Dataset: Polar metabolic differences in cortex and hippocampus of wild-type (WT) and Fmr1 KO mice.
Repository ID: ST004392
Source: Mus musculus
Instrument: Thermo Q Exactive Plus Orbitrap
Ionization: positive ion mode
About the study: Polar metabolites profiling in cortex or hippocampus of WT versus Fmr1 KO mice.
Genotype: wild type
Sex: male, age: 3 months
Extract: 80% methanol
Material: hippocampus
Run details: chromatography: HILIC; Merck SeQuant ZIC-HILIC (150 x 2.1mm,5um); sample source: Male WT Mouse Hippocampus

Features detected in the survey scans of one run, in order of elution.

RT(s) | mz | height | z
99 | 253.216 | 5.8e5 | -
99 | 295.226 | 4.5e5 | -
99 | 550.592 | 3.4e5 | -
99 | 481.517 | 2.8e5 | -
99 | 918.484 | 2.2e5 | 2
99 | 263.236 | 2.0e5 | -
99 | 282.279 | 1.9e5 | -
99 | 780.588 | 1.8e5 | -
99 | 778.570 | 1.7e5 | -
99 | 298.274 | 1.7e5 | -
99 | 116.071 | 1.4e5 | -
99 | 296.295 | 1.4e5 | -
99 | 337.273 | 1.2e5 | -
100 | 256.263 | 8.7e5 | 1
100 | 341.305 | 4.6e5 | -
100 | 271.226 | 3.6e5 | -
100 | 279.231 | 2.8e5 | -
100 | 235.206 | 2.2e5 | -
100 | 860.313 | 2.0e5 | -
100 | 448.342 | 1.7e5 | -
100 | 872.645 | 1.6e5 | -
100 | 428.373 | 1.4e5 | -
100 | 596.355 | 1.4e5 | -
102 | 304.175 | 4.1e5 | -
102 | 568.339 | 3.8e5 | -
102 | 811.684 | 2.5e5 | -
102 | 219.174 | 1.7e5 | -
102 | 920.687 | 1.5e5 | -
103 | 230.248 | 8.4e5 | -
103 | 242.248 | 7.4e5 | 1
103 | 603.293 | 5.6e5 | -
103 | 326.162 | 4.0e5 | -
103 | 265.179 | 3.7e5 | -
103 | 297.242 | 3.1e5 | -
103 | 299.162 | 2.9e5 | -
103 | 191.179 | 2.2e5 | -
103 | 341.196 | 2.1e5 | -
103 | 281.211 | 1.9e5 | -
103 | 313.237 | 1.9e5 | -
103 | 293.106 | 1.8e5 | -
